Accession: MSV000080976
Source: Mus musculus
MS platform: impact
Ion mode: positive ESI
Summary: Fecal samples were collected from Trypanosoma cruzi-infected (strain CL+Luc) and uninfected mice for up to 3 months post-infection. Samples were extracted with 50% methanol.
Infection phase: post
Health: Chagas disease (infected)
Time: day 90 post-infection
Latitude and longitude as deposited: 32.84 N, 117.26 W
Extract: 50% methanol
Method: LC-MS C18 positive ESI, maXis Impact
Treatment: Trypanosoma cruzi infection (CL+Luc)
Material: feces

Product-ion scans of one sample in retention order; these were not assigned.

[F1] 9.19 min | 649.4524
{"mz": [117.096, 133.088, 646.499, 647.437],
 "intensity": [80, 58, 95, 100]}

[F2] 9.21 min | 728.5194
{"mz": [117.095, 157.127, 233.182, 331.222, 438.279, 447.294, 563.384, 679.462, 725.478],
 "intensity": [100, 47, 50, 40, 42, 52, 49, 40, 44]}

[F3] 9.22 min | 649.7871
{"mz": [117.093, 133.090, 175.136, 284.826, 331.214, 483.290, 647.436],
 "intensity": [59, 44, 81, 42, 48, 58, 100]}

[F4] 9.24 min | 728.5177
{"mz": [115.079, 184.896, 621.412, 668.458],
 "intensity": [100, 96, 87, 88]}

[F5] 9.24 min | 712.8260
{"mz": [87.049, 89.062, 99.085, 108.092, 115.079, 133.090, 284.818, 389.253, 447.296],
 "intensity": [94, 98, 70, 72, 100, 97, 83, 67, 92]}

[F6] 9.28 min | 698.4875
{"mz": [133.086, 284.818, 695.477, 695.727, 695.967, 696.232, 696.463],
 "intensity": [40, 37, 100, 84, 82, 39, 38]}

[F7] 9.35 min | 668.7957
{"mz": [89.065, 99.084, 117.096, 133.090, 175.135, 284.818, 495.288, 665.426, 665.944, 666.201, 666.416],
 "intensity": [47, 45, 100, 50, 44, 50, 43, 47, 47, 54, 43]}

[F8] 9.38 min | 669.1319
{"mz": [115.080, 133.090, 175.134, 437.240, 446.718, 665.961, 666.213, 666.716],
 "intensity": [100, 91, 75, 44, 46, 56, 45, 80]}

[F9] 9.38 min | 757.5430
{"mz": [133.089, 175.132, 186.129, 389.243, 505.338, 563.376, 621.421, 636.392, 679.470, 698.129, 754.247, 754.510, 754.740, 755.460],
 "intensity": [57, 65, 93, 76, 52, 55, 78, 51, 72, 100, 62, 58, 51, 64]}

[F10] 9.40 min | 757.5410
{"mz": [117.097, 133.088, 175.135, 389.256, 447.295, 505.326, 621.429, 622.424, 732.489, 754.506],
 "intensity": [100, 72, 63, 60, 63, 58, 65, 51, 69, 52]}

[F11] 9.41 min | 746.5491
{"mz": [115.080, 117.096, 157.107, 175.136, 389.257, 447.296, 505.326, 563.373, 621.424, 679.459, 680.459, 738.518, 743.261, 743.506],
 "intensity": [51, 61, 45, 98, 54, 100, 42, 54, 46, 61, 35, 32, 39, 49]}

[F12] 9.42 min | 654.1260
{"mz": [115.078, 117.095, 133.090, 157.124, 166.131, 184.891, 313.201, 336.076, 476.802, 651.422, 651.745],
 "intensity": [72, 78, 89, 100, 73, 80, 72, 77, 66, 71, 77]}

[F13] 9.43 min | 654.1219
{"mz": [117.094, 184.892, 284.820, 349.185, 371.238, 380.233, 389.243, 447.298, 509.295, 563.372],
 "intensity": [92, 53, 52, 62, 53, 53, 65, 100, 65, 58]}

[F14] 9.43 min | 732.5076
{"mz": [87.047, 117.096, 175.134, 184.893, 284.815, 554.521, 613.910, 718.149, 729.001, 729.498],
 "intensity": [31, 27, 28, 20, 24, 20, 20, 27, 100, 50]}

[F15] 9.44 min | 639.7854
{"mz": [108.090, 117.094, 133.089, 175.142, 284.814, 395.242, 433.298, 505.333, 581.355, 636.941, 637.182, 637.373, 637.430],
 "intensity": [40, 70, 45, 40, 59, 37, 39, 54, 37, 58, 100, 69, 74]}

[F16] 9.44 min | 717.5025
{"mz": [87.047, 115.084, 117.094, 133.089, 177.115, 284.815],
 "intensity": [100, 47, 68, 39, 47, 42]}

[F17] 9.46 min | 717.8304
{"mz": [87.052, 99.084, 117.095, 133.089, 284.816, 663.451, 715.105],
 "intensity": [71, 67, 76, 63, 100, 71, 72]}

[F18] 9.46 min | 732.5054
{"mz": [89.065, 108.090, 117.094, 133.090, 175.137, 233.179, 678.109, 678.776, 717.483, 717.815, 729.004, 729.505, 730.480],
 "intensity": [29, 60, 62, 35, 52, 51, 52, 32, 41, 38, 100, 72, 34]}

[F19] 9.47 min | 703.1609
{"mz": [117.094, 133.091, 417.261, 699.972, 700.112, 700.460],
 "intensity": [53, 97, 47, 46, 90, 100]}

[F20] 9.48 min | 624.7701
{"mz": [477.990, 540.008, 558.019, 622.029, 623.032],
 "intensity": [4, 13, 5, 100, 17]}

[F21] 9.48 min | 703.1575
{"mz": [87.050, 117.096, 133.089, 284.816, 699.494, 700.457],
 "intensity": [51, 73, 93, 68, 44, 100]}

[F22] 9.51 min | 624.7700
{"mz": [477.989, 540.006, 622.029, 623.033],
 "intensity": [4, 11, 100, 19]}

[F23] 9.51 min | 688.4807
{"mz": [87.048, 89.065, 115.080, 117.095, 137.110, 184.891, 233.183, 449.274, 684.968, 685.222, 685.463, 685.702, 685.968, 686.677],
 "intensity": [28, 32, 37, 75, 43, 32, 37, 28, 100, 55, 79, 32, 61, 27]}

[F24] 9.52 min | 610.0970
{"mz": [115.079, 175.134, 331.217, 371.247, 447.300, 607.369],
 "intensity": [80, 89, 96, 69, 100, 77]}

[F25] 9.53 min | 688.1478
{"mz": [89.064, 115.079, 117.096, 175.138, 223.067, 285.010, 355.073, 359.030, 429.089, 684.474, 684.717, 684.977, 685.211, 685.472],
 "intensity": [19, 15, 20, 16, 16, 17, 18, 18, 17, 53, 36, 100, 19, 42]}

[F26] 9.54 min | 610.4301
{"mz": [87.047, 99.085, 117.095, 118.099, 233.178, 355.074, 389.261, 437.285, 565.370],
 "intensity": [56, 83, 59, 59, 98, 100, 64, 56, 60]}

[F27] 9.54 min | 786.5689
{"mz": [101.071, 115.081, 117.092, 157.110, 157.125, 284.817, 389.248, 447.296, 505.334, 563.380, 621.403, 737.502, 766.166, 766.830],
 "intensity": [37, 58, 43, 39, 50, 100, 51, 53, 89, 63, 40, 50, 53, 62]}

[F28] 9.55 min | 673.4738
{"mz": [87.050, 108.094, 117.095, 157.125, 177.116, 226.044, 347.210, 361.030, 393.202, 670.461, 671.098, 671.425, 671.938],
 "intensity": [41, 30, 53, 34, 37, 25, 33, 91, 26, 28, 25, 48, 100]}

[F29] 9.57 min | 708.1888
{"mz": [223.067, 299.063, 300.064, 355.075, 356.074, 357.070, 358.070, 360.031, 374.097, 688.128, 688.451, 705.113, 705.459, 706.486],
 "intensity": [19, 16, 16, 20, 16, 30, 14, 16, 17, 21, 14, 13, 21, 100]}

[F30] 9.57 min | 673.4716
{"mz": [89.064, 115.081, 117.095, 133.088, 175.135, 233.174, 313.201, 359.026, 361.029, 362.028, 463.280, 669.962, 671.442, 671.944],
 "intensity": [61, 44, 72, 70, 61, 41, 49, 48, 100, 45, 51, 44, 50, 85]}
